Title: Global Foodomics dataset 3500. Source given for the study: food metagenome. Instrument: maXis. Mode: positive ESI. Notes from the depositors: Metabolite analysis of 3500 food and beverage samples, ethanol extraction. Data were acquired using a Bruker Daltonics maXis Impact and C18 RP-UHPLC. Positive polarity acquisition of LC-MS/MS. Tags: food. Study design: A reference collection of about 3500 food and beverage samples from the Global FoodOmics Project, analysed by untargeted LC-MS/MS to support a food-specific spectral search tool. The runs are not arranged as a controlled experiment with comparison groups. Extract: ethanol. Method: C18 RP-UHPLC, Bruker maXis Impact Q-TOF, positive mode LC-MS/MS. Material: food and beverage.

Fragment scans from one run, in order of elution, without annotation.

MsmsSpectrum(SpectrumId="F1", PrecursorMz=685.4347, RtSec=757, Mz=np.array([685.4342,683.6326,683.4440,425.2093,353.1908,353.1548,323.1948,313.1597,253.1367,237.1112,223.0964,197.0762,195.1050,193.0784,181.0856,158.9664,137.0546]), intensity=np.array([999,49,77,37,37,40,37,44,37,36,80,63,44,44,89,44,39]))

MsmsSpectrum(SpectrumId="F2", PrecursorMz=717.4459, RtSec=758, Mz=np.array([717.4431,715.5742,715.4366,623.5029,621.4825,620.4750,619.4660,601.5256,598.4980,597.4776,462.2103,461.2070,437.2087,329.1651,293.1396,255.1236,197.0823,191.0304,181.0839,142.9500,124.9372,120.9650]), intensity=np.array([999,38,73,81,80,100,165,57,42,63,106,278,182,42,37,56,52,68,46,80,84,46]))

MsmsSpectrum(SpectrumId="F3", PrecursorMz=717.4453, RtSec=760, Mz=np.array([717.4431,715.4225,623.4887,620.4703,619.4706,598.4943,597.4911,462.3406,462.2135,461.3374,461.2039,438.2112,437.2041,369.1753,283.1174,253.1018,197.0787,181.0851,142.9486,124.9369,120.9663,95.0855]), intensity=np.array([999,58,31,97,303,35,103,39,45,31,259,52,131,26,35,34,30,29,32,101,70,34]))

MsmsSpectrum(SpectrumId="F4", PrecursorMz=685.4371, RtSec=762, Mz=np.array([685.4340,683.6263,683.4265,353.1533,311.1426,255.1202,251.1232,237.1085,235.1303,195.1009,181.0818,164.0880,137.0554,124.0812,123.0445]), intensity=np.array([999,75,69,40,56,67,38,42,39,37,52,51,48,39,77]))

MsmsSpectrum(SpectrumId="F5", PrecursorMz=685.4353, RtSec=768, Mz=np.array([685.4350,683.6365,683.4427,683.3598,683.3152,617.5106,369.1871,330.1611,329.1562,323.1416,295.1487,237.1117,226.9534,221.1159,213.0085,211.0956,209.0753,197.0818,181.0825,137.0571,123.0401,95.0447]), intensity=np.array([999,74,103,60,43,54,48,47,48,51,46,64,51,49,42,41,62,52,54,54,59,50]))

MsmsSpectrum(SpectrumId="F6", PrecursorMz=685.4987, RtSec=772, Mz=np.array([683.4355,683.3477,619.5181,618.5145,617.5124,617.4489,381.1863,365.1850,329.1568,325.1564,223.0937,209.0764,181.0830,125.0229,123.0443]), intensity=np.array([91,34,55,285,999,42,32,33,34,40,53,33,50,42,67]))

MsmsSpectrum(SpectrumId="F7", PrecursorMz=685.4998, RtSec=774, Mz=np.array([683.5675,683.4208,683.3333,619.5117,618.5124,617.5133,369.1873,329.1563,327.1778,253.1166,237.1107,223.0968,211.0936,197.0745,193.0851,181.0839,137.0583,90.9782]), intensity=np.array([30,36,33,57,310,999,41,32,37,45,41,31,33,57,31,40,36,33]))

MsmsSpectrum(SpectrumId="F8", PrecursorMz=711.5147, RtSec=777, Mz=np.array([709.5753,709.5086,709.4634,708.4737,645.5379,644.5293,643.5262,461.2100,381.1904,367.1718,327.2229,293.1402,263.1218,253.1420,181.0802,90.9771,81.0711]), intensity=np.array([36,32,34,40,102,370,999,48,34,38,42,35,30,31,41,51,32]))

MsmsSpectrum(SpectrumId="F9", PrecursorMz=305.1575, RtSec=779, Mz=np.array([305.1564,303.1399,212.2377,91.0529]), intensity=np.array([999,110,45,81]))

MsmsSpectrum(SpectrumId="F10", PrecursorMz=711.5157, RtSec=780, Mz=np.array([709.6167,645.5291,644.5355,643.5289,641.3676,619.4670,613.4794,461.2039,365.2004,357.1964,311.1454,295.1470,239.1234,237.1108,197.0796,181.0807,177.0870,165.0500,142.9484,137.0564,132.9855,64.9762]), intensity=np.array([51,113,549,999,55,53,91,111,82,57,54,78,64,59,96,68,58,67,99,57,51,54]))

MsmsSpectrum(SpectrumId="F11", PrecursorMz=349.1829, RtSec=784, Mz=np.array([349.1839,347.1719,293.1351,291.1579,275.1282,237.1053,181.0850,179.0697,177.0897]), intensity=np.array([999,156,58,60,33,42,28,47,34]))

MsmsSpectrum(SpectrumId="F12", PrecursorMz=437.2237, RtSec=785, Mz=np.array([435.2738,435.2132,434.2167,379.2089,379.1713,309.1312,277.1462,267.1204,265.1431,265.1099,235.1288,209.0815,197.0783,193.0828,181.0822,177.0901,137.0581,123.0414]), intensity=np.array([407,999,200,241,190,202,219,217,195,183,388,330,197,286,397,332,188,385]))

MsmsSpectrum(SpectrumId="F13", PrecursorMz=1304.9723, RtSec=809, Mz=np.array([1304.9707,713.9551,712.9594,711.9545,704.9641,703.9588,702.9630,701.9623,701.8768,685.9534,684.9610,683.9496,681.9648,622.0275]), intensity=np.array([253,54,40,146,69,559,114,999,45,115,42,195,43,121]))

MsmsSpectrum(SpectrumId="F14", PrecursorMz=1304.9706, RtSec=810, Mz=np.array([1304.9554,713.9503,711.9525,704.9648,703.9612,702.9639,701.9626,685.9520,683.9487,681.9622,622.0170]), intensity=np.array([192,134,216,31,463,164,999,80,242,33,61]))

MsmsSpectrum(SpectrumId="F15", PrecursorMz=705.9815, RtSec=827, Mz=np.array([705.9834,685.9767,645.0167,644.0098,622.0282,602.0250]), intensity=np.array([241,50,230,999,97,77]))

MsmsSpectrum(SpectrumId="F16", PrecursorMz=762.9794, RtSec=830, Mz=np.array([740.9633,739.9613,721.9493,719.9486,696.9639,695.9786,693.9839,677.9612,644.0621,622.0208,603.0225,602.0235,540.0090,456.0033,145.0475,140.0684]), intensity=np.array([114,380,329,91,91,459,99,411,51,56,60,290,116,63,79,999]))

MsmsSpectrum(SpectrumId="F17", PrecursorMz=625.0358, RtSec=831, Mz=np.array([623.0322,622.0291,558.0167,540.0064,477.9892]), intensity=np.array([178,999,37,111,44]))

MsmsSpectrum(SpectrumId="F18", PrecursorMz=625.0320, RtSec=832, Mz=np.array([623.0317,622.0289,558.0170,540.0056,477.9896]), intensity=np.array([172,999,39,109,42]))
